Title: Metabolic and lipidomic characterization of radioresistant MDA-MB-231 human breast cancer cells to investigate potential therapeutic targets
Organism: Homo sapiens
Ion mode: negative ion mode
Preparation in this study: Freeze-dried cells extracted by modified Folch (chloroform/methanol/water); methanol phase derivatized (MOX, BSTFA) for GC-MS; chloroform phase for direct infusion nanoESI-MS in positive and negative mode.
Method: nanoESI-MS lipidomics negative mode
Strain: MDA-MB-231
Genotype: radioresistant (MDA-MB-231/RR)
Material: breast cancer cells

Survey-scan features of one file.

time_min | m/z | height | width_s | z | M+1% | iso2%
1.36 | 757.9 | 4.6e3 | 6 | - | - | -
1.36 | 805.9 | 4.4e3 | 6 | - | - | -
1.36 | 556.4 | 3.2e3 | 2 | - | - | -
1.36 | 580.9 | 3.0e3 | 2 | - | - | -
1.36 | 783.0 | 2.9e3 | 3 | - | - | -
1.36 | 568.2 | 4.9e3 | 5 | - | - | -
1.36 | 599.9 | 3.9e3 | 13 | - | - | -
1.36 | 1067.9 | 3.1e3 | 7 | - | - | -
1.36 | 722.5 | 2.9e3 | 6 | - | - | -
1.36 | 820.3 | 2.7e3 | 1 | - | - | -
1.36 | 887.6 | 6.0e3 | 4 | - | - | -
1.36 | 749.6 | 4.0e3 | 4 | - | - | -
1.36 | 605.1 | 3.4e3 | 6 | - | - | -
1.36 | 599.0 | 3.0e3 | 3 | - | - | -
1.36 | 557.5 | 2.9e3 | 2 | - | - | -
1.36 | 605.1 | 2.8e3 | 6 | - | - | -
1.36 | 1060.3 | 2.7e3 | 9 | - | - | -
1.36 | 512.2 | 2.6e3 | 6 | - | - | -
1.37 | 568.4 | 4.1e3 | 2 | - | - | -
1.37 | 834.5 | 3.4e3 | 7 | - | - | -
1.37 | 1061.4 | 3.1e3 | 2 | - | - | -
1.37 | 721.5 | 3.0e3 | 5 | - | - | -
1.37 | 640.1 | 2.8e3 | 8 | - | - | -
1.37 | 844.4 | 2.7e3 | 9 | - | - | -
1.37 | 1067.0 | 3.9e3 | 2 | - | - | -
1.37 | 819.4 | 3.6e3 | 7 | - | - | -
1.37 | 1068.4 | 2.9e3 | 6 | - | - | -
1.37 | 804.4 | 2.7e3 | 9 | - | - | -
1.37 | 533.8 | 2.6e3 | 3 | - | - | -
1.37 | 1043.2 | 2.5e3 | 3 | 1 | 76 | -
1.37 | 632.6 | 4.4e3 | 36 | - | - | -
1.37 | 630.2 | 3.3e3 | 9 | - | - | -
1.37 | 617.0 | 3.0e3 | 8 | - | - | -
1.37 | 556.2 | 2.5e3 | 4 | - | - | -
1.37 | 760.8 | 6.6e3 | 3 | - | - | -
1.37 | 761.5 | 5.5e3 | 7 | - | - | -
1.37 | 510.9 | 4.8e3 | 3 | - | - | -
1.37 | 593.7 | 4.3e3 | 1 | - | - | -
1.37 | 757.7 | 3.0e3 | 2 | - | - | -
1.37 | 1041.6 | 3.0e3 | 12 | - | - | -
1.37 | 533.4 | 2.8e3 | 8 | - | - | -
1.38 | 766.6 | 3.5e3 | 4 | - | - | -
1.38 | 1066.6 | 3.4e3 | 2 | - | - | -
1.38 | 1012.5 | 2.8e3 | 5 | 1 | 81 | -
1.38 | 641.8 | 2.7e3 | 4 | - | - | -
1.38 | 774.4 | 2.7e3 | 5 | - | - | -
1.38 | 777.8 | 2.6e3 | 2 | - | - | -
1.38 | 808.5 | 5.3e3 | 4 | - | - | -
1.38 | 590.2 | 5.1e3 | 2 | - | - | -
1.38 | 718.6 | 4.9e3 | 3 | - | - | -
1.38 | 560.0 | 4.8e3 | 16 | - | - | -
1.38 | 577.9 | 4.0e3 | 1 | - | - | -
1.38 | 1041.8 | 3.2e3 | 5 | - | - | -
1.38 | 792.4 | 2.8e3 | 7 | - | - | -
1.38 | 1086.9 | 2.7e3 | 15 | - | - | -
1.38 | 867.4 | 2.6e3 | 3 | 1 | 65 | -
1.38 | 1014.7 | 2.5e3 | 4 | 1 | 62 | -
1.38 | 579.5 | 2.5e3 | 1 | - | - | -
1.38 | 818.1 | 3.6e3 | 1 | - | - | -
1.38 | 508.8 | 4.5e3 | 5 | - | - | -
1.38 | 595.2 | 4.0e3 | 8 | - | - | -
1.38 | 576.0 | 3.9e3 | 7 | - | - | -
1.38 | 719.6 | 3.8e3 | 6 | - | - | -
1.38 | 774.5 | 3.7e3 | 6 | - | - | -
1.38 | 1041.1 | 2.6e3 | 3 | - | - | -
1.39 | 558.7 | 6.1e3 | 5 | - | - | -
1.39 | 818.4 | 5.3e3 | 5 | - | - | -
1.39 | 759.3 | 4.7e3 | 4 | - | - | -
1.39 | 722.5 | 3.9e3 | 4 | - | - | -
1.39 | 831.8 | 3.4e3 | 14 | - | - | -
1.39 | 632.5 | 3.3e3 | 1 | - | - | -
1.39 | 556.9 | 5.2e3 | 11 | - | - | -
1.39 | 511.4 | 4.2e3 | 1 | - | - | -
1.39 | 579.2 | 3.9e3 | 15 | - | - | -
1.39 | 595.9 | 3.6e3 | 3 | - | - | -
1.39 | 591.7 | 3.1e3 | 6 | - | - | -
1.39 | 693.5 | 2.8e3 | 4 | - | - | -
1.39 | 886.6 | 6.5e3 | 5 | - | - | -
1.39 | 511.0 | 4.7e3 | 4 | - | - | -
1.39 | 567.0 | 4.2e3 | 2 | - | - | -
1.39 | 844.4 | 3.3e3 | 11 | - | - | -
1.39 | 816.5 | 2.6e3 | 5 | - | - | -
1.39 | 596.1 | 5.7e3 | 6 | - | - | -
1.39 | 784.1 | 4.1e3 | 14 | - | - | -
1.39 | 550.0 | 3.8e3 | 9 | - | - | -
1.39 | 659.0 | 2.6e3 | 2 | - | - | -
1.39 | 577.7 | 4.1e3 | 3 | - | - | -
1.39 | 819.5 | 4.1e3 | 5 | - | - | -
1.39 | 818.0 | 3.3e3 | 2 | - | - | -
1.39 | 635.0 | 3.2e3 | 5 | - | - | -
1.39 | 831.8 | 2.9e3 | 3 | - | - | -
1.39 | 836.6 | 2.7e3 | 1 | - | - | -
1.40 | 640.2 | 2.7e3 | 6 | - | - | -
1.40 | 722.8 | 2.7e3 | 1 | - | - | -
1.40 | 836.5 | 3.8e3 | 7 | - | - | -
1.40 | 1039.8 | 2.6e3 | 7 | - | - | -
1.40 | 507.2 | 2.5e3 | 4 | - | - | -
1.40 | 807.4 | 6.7e3 | 9 | - | - | -
1.40 | 567.1 | 5.8e3 | 18 | - | - | -
1.40 | 593.7 | 5.3e3 | 1 | - | - | -
